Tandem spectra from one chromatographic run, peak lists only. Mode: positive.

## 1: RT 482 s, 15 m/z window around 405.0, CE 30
(57.071, 197)
(58.066, 189)
(69.071, 223)
(71.086, 158)
(80.948, 327)
(81.070, 196)
(91.058, 165)
(93.037, 447)
(95.086, 214)
(100.112, 733)
(107.053, 891)
(109.101, 203)
(143.118, 290)
(147.065, 231)
(171.149, 287)
(399.349, 999)
(400.350, 472)
(404.156, 360)

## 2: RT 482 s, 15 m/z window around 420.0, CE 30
(57.071, 655)
(69.070, 232)
(71.086, 918)
(80.948, 308)
(81.070, 172)
(85.102, 559)
(89.060, 243)
(90.977, 169)
(93.037, 411)
(95.086, 227)
(107.052, 492)
(109.101, 192)
(119.086, 999)
(149.023, 849)
(237.080, 270)
(239.148, 173)
(253.043, 170)
(413.267, 381)

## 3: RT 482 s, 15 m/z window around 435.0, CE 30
(57.071, 651)
(64.978, 460)
(69.071, 799)
(71.086, 545)
(80.948, 897)
(81.070, 460)
(83.086, 540)
(89.060, 999)
(90.977, 745)
(93.037, 691)
(95.086, 525)
(107.052, 700)
(109.101, 624)
(123.117, 449)
(133.086, 527)
(226.951, 733)
(239.148, 906)
(428.384, 579)

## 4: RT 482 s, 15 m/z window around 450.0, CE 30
(57.071, 434)
(59.061, 316)
(64.978, 227)
(69.071, 320)
(71.086, 269)
(80.948, 580)
(83.086, 233)
(89.060, 394)
(91.058, 244)
(95.086, 248)
(109.101, 327)
(149.023, 618)
(165.091, 221)
(239.149, 357)
(428.133, 999)
(429.136, 261)
(443.336, 310)
(445.160, 561)

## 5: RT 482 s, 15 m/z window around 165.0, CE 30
(51.940, 217)
(72.045, 183)
(81.070, 225)
(89.071, 260)
(90.948, 300)
(104.964, 359)
(107.086, 188)
(109.065, 336)
(119.951, 227)
(122.974, 308)
(123.081, 274)
(132.959, 578)
(134.073, 176)
(157.018, 276)
(158.017, 262)
(158.154, 217)
(163.039, 290)
(163.112, 999)

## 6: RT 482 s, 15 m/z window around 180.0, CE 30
(51.941, 244)
(67.936, 134)
(95.086, 173)
(102.948, 171)
(114.948, 136)
(116.966, 344)
(119.951, 241)
(123.080, 202)
(130.982, 286)
(132.102, 134)
(132.959, 344)
(144.997, 196)
(149.023, 172)
(159.013, 999)
(160.014, 129)
(163.977, 262)
(177.956, 227)
(178.108, 139)

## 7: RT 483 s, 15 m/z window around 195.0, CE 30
(55.055, 240)
(57.071, 348)
(67.055, 239)
(69.071, 533)
(74.097, 664)
(81.070, 297)
(83.086, 277)
(89.060, 324)
(95.086, 417)
(107.086, 265)
(109.101, 283)
(111.117, 291)
(121.101, 242)
(139.112, 452)
(156.998, 519)
(187.009, 999)
(194.117, 257)
(195.174, 298)

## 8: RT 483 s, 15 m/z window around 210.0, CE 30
(57.071, 91)
(80.948, 111)
(95.086, 79)
(141.000, 117)
(149.023, 138)
(158.027, 78)
(160.917, 268)
(171.014, 201)
(174.932, 108)
(175.904, 98)
(177.956, 75)
(186.969, 341)
(187.008, 103)
(188.948, 135)
(201.024, 326)
(202.964, 999)
(209.116, 95)
(209.153, 83)

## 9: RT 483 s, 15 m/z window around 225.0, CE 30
(57.071, 152)
(69.071, 123)
(81.070, 131)
(90.977, 999)
(93.070, 108)
(95.050, 165)
(95.086, 110)
(109.102, 106)
(121.101, 106)
(141.000, 116)
(185.029, 224)
(187.009, 91)
(201.024, 135)
(215.040, 307)
(219.048, 95)
(223.076, 451)
(224.128, 107)
(225.043, 132)

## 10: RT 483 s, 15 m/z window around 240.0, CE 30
(57.071, 255)
(69.070, 118)
(73.047, 86)
(81.070, 131)
(83.086, 103)
(91.058, 188)
(95.086, 167)
(109.101, 112)
(201.024, 97)
(218.868, 85)
(223.063, 244)
(226.893, 192)
(231.035, 110)
(235.169, 115)
(237.079, 999)
(237.147, 122)
(238.080, 201)
(239.073, 95)

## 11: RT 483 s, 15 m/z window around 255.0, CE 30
(51.941, 327)
(55.055, 261)
(57.071, 793)
(67.055, 320)
(69.070, 425)
(71.086, 251)
(81.070, 478)
(83.086, 330)
(95.086, 496)
(98.985, 359)
(107.086, 241)
(109.101, 335)
(209.117, 369)
(218.868, 439)
(245.051, 340)
(249.184, 999)
(251.126, 322)
(254.247, 559)

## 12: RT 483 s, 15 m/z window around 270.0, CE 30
(51.941, 460)
(55.055, 270)
(57.071, 917)
(67.055, 300)
(67.936, 262)
(69.071, 454)
(70.066, 290)
(71.086, 608)
(81.070, 470)
(83.086, 380)
(85.102, 275)
(88.076, 526)
(95.086, 605)
(109.101, 400)
(218.868, 999)
(219.873, 338)
(220.885, 549)
(236.878, 296)

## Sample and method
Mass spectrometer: Thermo Q Exactive Orbitrap
Run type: standard
Material: small molecule standard mixes
Method: positive ion mode, C18 reversed phase
Sample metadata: sample source: standards (STD); pulldowngroup: standards; chromatography: Reversed phase; Thermo Hypersil GOLD aQ C18 (100 x 2.1mm,1.9um)
Data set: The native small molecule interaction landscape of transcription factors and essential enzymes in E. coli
